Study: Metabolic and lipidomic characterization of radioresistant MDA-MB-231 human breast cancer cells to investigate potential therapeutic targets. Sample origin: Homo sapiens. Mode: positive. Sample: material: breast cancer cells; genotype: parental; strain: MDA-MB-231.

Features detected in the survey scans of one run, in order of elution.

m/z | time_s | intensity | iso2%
1168.3 | 30 | 1.7e4 | -
616.0 | 30 | 1.6e4 | -
1043.0 | 30 | 1.5e4 | -
606.3 | 30 | 1.5e4 | -
806.4 | 30 | 1.9e4 | -
626.8 | 30 | 1.9e4 | -
1044.1 | 30 | 1.6e4 | -
616.1 | 30 | 1.5e4 | -
622.8 | 30 | 1.5e4 | -
600.6 | 30 | 1.5e4 | -
609.6 | 30 | 2.1e4 | -
808.8 | 30 | 2.0e4 | -
1036.1 | 30 | 1.9e4 | -
783.2 | 30 | 1.5e4 | -
811.5 | 30 | 1.5e4 | -
805.9 | 30 | 1.5e4 | -
843.3 | 30 | 1.5e4 | -
768.5 | 30 | 2.4e4 | -
625.0 | 30 | 2.2e4 | -
774.7 | 30 | 2.2e4 | -
577.8 | 30 | 2.0e4 | -
794.7 | 30 | 1.8e4 | -
1034.4 | 30 | 1.7e4 | -
1008.9 | 30 | 1.7e4 | -
730.5 | 30 | 1.6e4 | -
684.9 | 30 | 1.5e4 | -
609.4 | 30 | 2.5e4 | -
823.8 | 30 | 2.3e4 | -
832.5 | 30 | 2.3e4 | -
815.4 | 30 | 2.2e4 | -
809.4 | 30 | 1.7e4 | -
780.5 | 30 | 1.7e4 | -
625.8 | 30 | 1.6e4 | -
804.8 | 31 | 2.4e4 | -
805.4 | 31 | 2.4e4 | -
704.4 | 31 | 2.0e4 | -
1027.6 | 31 | 1.6e4 | -
782.5 | 31 | 2.7e4 | -
959.7 | 31 | 1.6e4 | -
1034.8 | 31 | 1.6e4 | -
